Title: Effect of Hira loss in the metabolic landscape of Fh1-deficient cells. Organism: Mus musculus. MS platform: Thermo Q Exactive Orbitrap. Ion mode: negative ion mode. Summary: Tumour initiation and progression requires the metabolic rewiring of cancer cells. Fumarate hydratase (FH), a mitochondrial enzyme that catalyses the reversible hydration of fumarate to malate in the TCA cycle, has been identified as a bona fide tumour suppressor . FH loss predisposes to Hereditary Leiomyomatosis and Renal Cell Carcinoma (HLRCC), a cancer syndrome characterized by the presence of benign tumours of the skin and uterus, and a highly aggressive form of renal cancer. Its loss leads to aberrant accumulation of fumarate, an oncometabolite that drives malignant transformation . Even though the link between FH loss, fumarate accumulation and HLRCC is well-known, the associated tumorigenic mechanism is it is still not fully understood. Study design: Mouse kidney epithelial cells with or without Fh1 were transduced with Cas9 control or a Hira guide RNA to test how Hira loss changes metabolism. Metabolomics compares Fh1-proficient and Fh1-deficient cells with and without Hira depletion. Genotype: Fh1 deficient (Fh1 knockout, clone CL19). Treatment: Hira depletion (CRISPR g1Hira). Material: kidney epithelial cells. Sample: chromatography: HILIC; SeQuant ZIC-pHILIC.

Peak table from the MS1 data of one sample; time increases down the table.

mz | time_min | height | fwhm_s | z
78.958 | 9.12 | 1.9e5 | 8 | -
239.112 | 9.12 | 1.8e5 | 24 | -
181.062 | 9.12 | 1.5e5 | 41 | -
172.062 | 9.12 | 1.3e5 | 8 | -
592.200 | 9.12 | 1.2e5 | 8 | -
186.077 | 9.12 | 8.5e4 | 35 | -
78.958 | 9.14 | 3.7e5 | 13 | -
241.072 | 9.14 | 3.6e5 | 150 | -
316.117 | 9.14 | 2.9e5 | 18 | -
112.052 | 9.14 | 2.3e5 | 53 | -
221.119 | 9.14 | 2.2e5 | 530 | -
341.151 | 9.14 | 2.0e5 | 13 | -
116.080 | 9.14 | 2.0e5 | 198 | -
345.144 | 9.14 | 1.2e5 | 10 | -
346.128 | 9.14 | 8.5e4 | 13 | -
183.078 | 9.14 | 7.4e4 | 34 | -
239.141 | 9.16 | 9.1e5 | 216 | -
638.215 | 9.16 | 3.1e5 | 9 | -
215.093 | 9.16 | 3.0e5 | 39 | -
269.104 | 9.16 | 2.9e5 | 18 | -
171.014 | 9.16 | 2.5e5 | 8 | -
238.128 | 9.16 | 2.1e5 | 32 | -
211.062 | 9.16 | 1.9e5 | 41 | -
279.078 | 9.16 | 1.9e5 | 14 | -
349.163 | 9.16 | 1.8e5 | 14 | -
224.791 | 9.16 | 1.5e5 | 46 | -
141.092 | 9.16 | 1.4e5 | 39 | -
167.054 | 9.16 | 1.2e5 | 61 | -
177.092 | 9.16 | 9.9e4 | 37 | -
207.004 | 9.16 | 9.4e4 | 9 | -
158.046 | 9.16 | 8.6e4 | 10 | -
152.996 | 9.18 | 4.6e5 | 13 | -
245.115 | 9.18 | 3.6e5 | 10 | -
181.027 | 9.18 | 3.0e5 | 15 | -
162.078 | 9.18 | 2.3e5 | 12 | -
644.269 | 9.18 | 1.6e5 | 8 | -
283.107 | 9.18 | 1.4e5 | 12 | -
506.219 | 9.18 | 1.2e5 | 7 | -
111.957 | 9.18 | 1.0e5 | 5 | -
262.145 | 9.18 | 9.9e4 | 42 | -
223.134 | 9.18 | 9.8e4 | 34 | -
513.200 | 9.20 | 1.0e6 | 9 | 1
575.200 | 9.20 | 5.9e5 | 9 | 1
292.073 | 9.20 | 5.3e5 | 13 | -
73.029 | 9.20 | 4.7e5 | 97 | -
282.092 | 9.20 | 4.4e5 | 13 | -
79.525 | 9.20 | 4.4e5 | 13 | -
202.084 | 9.20 | 3.1e5 | 12 | -
125.900 | 9.20 | 3.0e5 | 9 | -
125.001 | 9.20 | 2.5e5 | 12 | -
354.073 | 9.20 | 1.9e5 | 18 | -
294.070 | 9.20 | 1.9e5 | 10 | -
281.096 | 9.20 | 1.3e5 | 15 | -
557.190 | 9.20 | 1.3e5 | 8 | -
176.057 | 9.20 | 1.1e5 | 42 | -
188.093 | 9.20 | 1.1e5 | 23 | -
155.083 | 9.20 | 9.7e4 | 9 | -
359.074 | 9.20 | 9.4e4 | 12 | -
288.050 | 9.20 | 9.1e4 | 9 | -
423.158 | 9.22 | 9.2e5 | 14 | 1
78.959 | 9.22 | 4.4e5 | 8 | -
213.017 | 9.22 | 4.1e5 | 12 | -
192.989 | 9.22 | 3.4e5 | 14 | -
360.070 | 9.22 | 3.3e5 | 15 | -
442.126 | 9.22 | 2.4e5 | 9 | -
258.039 | 9.22 | 2.3e5 | 13 | -
832.304 | 9.22 | 2.1e5 | 9 | -
303.097 | 9.22 | 2.0e5 | 12 | -
156.991 | 9.22 | 1.4e5 | 13 | -
167.012 | 9.22 | 1.3e5 | 9 | -
99.022 | 9.22 | 1.1e5 | 22 | -
254.989 | 9.22 | 1.0e5 | 12 | -
219.004 | 9.22 | 7.6e4 | 10 | -
597.182 | 9.22 | 7.4e4 | 7 | -
239.130 | 9.22 | 7.4e4 | 20 | -
300.086 | 9.24 | 4.3e5 | 15 | -
334.127 | 9.24 | 4.2e5 | 10 | -
171.015 | 9.24 | 2.7e5 | 12 | -
411.166 | 9.24 | 2.1e5 | 14 | -
249.171 | 9.24 | 1.3e5 | 39 | -
178.072 | 9.24 | 1.2e5 | 23 | -
270.099 | 9.24 | 9.8e4 | 27 | -
171.019 | 9.24 | 8.6e4 | 14 | -
170.046 | 9.24 | 8.5e4 | 30 | -
183.083 | 9.26 | 1.3e5 | 35 | -
340.079 | 9.26 | 1.2e5 | 12 | -
154.068 | 9.26 | 1.1e5 | 12 | -
228.065 | 9.26 | 8.9e4 | 14 | -
428.216 | 9.26 | 7.8e4 | 16 | -
245.104 | 9.28 | 8.2e4 | 41 | -
125.900 | 9.30 | 2.7e5 | 8 | -
117.056 | 9.30 | 8.8e4 | 28 | -
336.142 | 9.30 | 8.5e4 | 21 | -
127.026 | 9.30 | 7.5e4 | 23 | -
309.132 | 9.31 | 2.2e5 | 13 | -
155.060 | 9.31 | 2.0e5 | 20 | -
131.046 | 9.31 | 1.2e5 | 13 | -
166.062 | 9.31 | 1.0e5 | 23 | -
219.187 | 9.31 | 9.2e4 | 15 | -
348.088 | 9.33 | 1.1e5 | 14 | -
365.116 | 9.35 | 3.7e5 | 8 | -
225.077 | 9.35 | 2.1e5 | 38 | -
137.036 | 9.35 | 2.0e5 | 41 | -
110.072 | 9.35 | 2.0e5 | 36 | -
154.056 | 9.35 | 1.3e5 | 13 | -
326.125 | 9.35 | 8.4e4 | 26 | -
290.092 | 9.37 | 4.2e5 | 14 | -
304.062 | 9.37 | 3.0e5 | 24 | -
242.104 | 9.37 | 1.7e5 | 43 | -
109.016 | 9.37 | 8.5e4 | 10 | -
137.987 | 9.37 | 8.4e4 | 27 | -
207.938 | 9.37 | 8.1e4 | 9 | -
196.098 | 9.37 | 7.5e4 | 29 | -
288.077 | 9.39 | 6.9e5 | 10 | -
134.895 | 9.39 | 6.7e5 | 6 | -
217.049 | 9.39 | 5.6e5 | 5 | -
208.935 | 9.39 | 5.0e5 | 5 | -
246.058 | 9.39 | 4.7e5 | 6 | -
297.973 | 9.39 | 4.6e5 | 13 | -
154.037 | 9.39 | 3.7e5 | 38 | -
126.905 | 9.39 | 9.8e4 | 21 | -
260.981 | 9.39 | 8.3e4 | 10 | -
79.957 | 9.39 | 7.5e4 | 17 | -
125.900 | 9.41 | 2.5e5 | 13 | -
444.200 | 9.41 | 1.3e5 | 23 | -
400.131 | 9.41 | 9.6e4 | 24 | -
256.087 | 9.41 | 9.5e4 | 20 | -
148.005 | 9.41 | 8.3e4 | 9 | -
111.045 | 9.41 | 7.8e4 | 28 | -
283.975 | 9.43 | 4.0e5 | 13 | -
239.015 | 9.43 | 3.4e5 | 9 | -
420.119 | 9.43 | 2.2e5 | 13 | -
110.008 | 9.43 | 1.7e5 | 13 | -
450.103 | 9.43 | 1.6e5 | 8 | -
360.955 | 9.43 | 8.7e4 | 10 | -
321.097 | 9.43 | 8.6e4 | 9 | -
282.977 | 9.45 | 3.8e5 | 13 | 1
285.065 | 9.45 | 1.4e5 | 15 | -
530.189 | 9.45 | 1.3e5 | 10 | -
99.022 | 9.45 | 7.4e4 | 12 | -
288.121 | 9.47 | 9.0e5 | 12 | 1
268.740 | 9.47 | 1.7e5 | 24 | -
266.741 | 9.47 | 1.6e5 | 26 | -
166.047 | 9.47 | 9.4e4 | 20 | -
219.165 | 9.47 | 9.1e4 | 19 | -
341.945 | 9.47 | 8.7e4 | 8 | -
359.956 | 9.49 | 5.2e5 | 12 | -
297.057 | 9.49 | 1.3e5 | 12 | -
172.000 | 9.49 | 1.2e5 | 26 | -
155.002 | 9.49 | 9.9e4 | 20 | -
461.161 | 9.49 | 9.9e4 | 21 | -
374.095 | 9.49 | 8.5e4 | 14 | -
311.169 | 9.49 | 7.7e4 | 16 | -
254.883 | 9.51 | 2.1e5 | 14 | -
365.151 | 9.51 | 1.5e5 | 21 | -
377.143 | 9.51 | 1.5e5 | 21 | -
328.028 | 9.53 | 6.3e5 | 17 | 1
194.906 | 9.53 | 3.2e5 | 19 | -
80.917 | 9.53 | 2.8e5 | 23 | -
411.091 | 9.53 | 9.3e4 | 14 | -
93.019 | 9.53 | 8.4e4 | 30 | -
180.813 | 9.53 | 7.8e4 | 22 | -
292.017 | 9.55 | 4.3e5 | 10 | -
164.036 | 9.55 | 2.6e5 | 39 | -
173.958 | 9.55 | 1.9e5 | 8 | -
343.064 | 9.55 | 1.4e5 | 10 | -
174.955 | 9.55 | 1.3e5 | 12 | -
302.001 | 9.55 | 1.0e5 | 12 | -
313.932 | 9.55 | 1.0e5 | 12 | -
176.044 | 9.55 | 7.6e4 | 12 | -
235.954 | 9.57 | 3.1e5 | 13 | -
154.948 | 9.57 | 3.0e5 | 12 | -
232.925 | 9.57 | 3.0e5 | 16 | -
252.885 | 9.57 | 2.4e5 | 13 | -
116.929 | 9.57 | 1.9e5 | 20 | -
210.932 | 9.57 | 1.4e5 | 12 | -
206.047 | 9.57 | 1.4e5 | 10 | -
312.973 | 9.57 | 1.2e5 | 13 | -
406.006 | 9.57 | 8.6e4 | 14 | -
168.059 | 9.57 | 8.6e4 | 31 | -
99.021 | 9.57 | 7.3e4 | 12 | -
178.816 | 9.59 | 1.7e5 | 26 | -
105.936 | 9.59 | 1.5e5 | 34 | -
412.075 | 9.59 | 8.4e4 | 16 | -
191.057 | 9.59 | 7.8e4 | 31 | -
189.077 | 9.61 | 1.9e5 | 76 | -
322.114 | 9.61 | 1.8e5 | 10 | -
172.993 | 9.61 | 1.7e5 | 23 | -
176.818 | 9.61 | 1.3e5 | 24 | -
334.106 | 9.61 | 1.1e5 | 5 | -
662.103 | 9.61 | 9.9e4 | 34 | -
347.104 | 9.61 | 9.6e4 | 32 | -
363.024 | 9.61 | 9.6e4 | 23 | -
272.115 | 9.61 | 8.7e4 | 8 | -
188.057 | 9.61 | 7.9e4 | 26 | -
320.027 | 9.62 | 4.1e5 | 9 | -
397.005 | 9.62 | 3.9e5 | 8 | -
321.024 | 9.62 | 2.8e5 | 9 | -
325.126 | 9.62 | 1.7e5 | 9 | -
378.995 | 9.62 | 1.5e5 | 9 | -
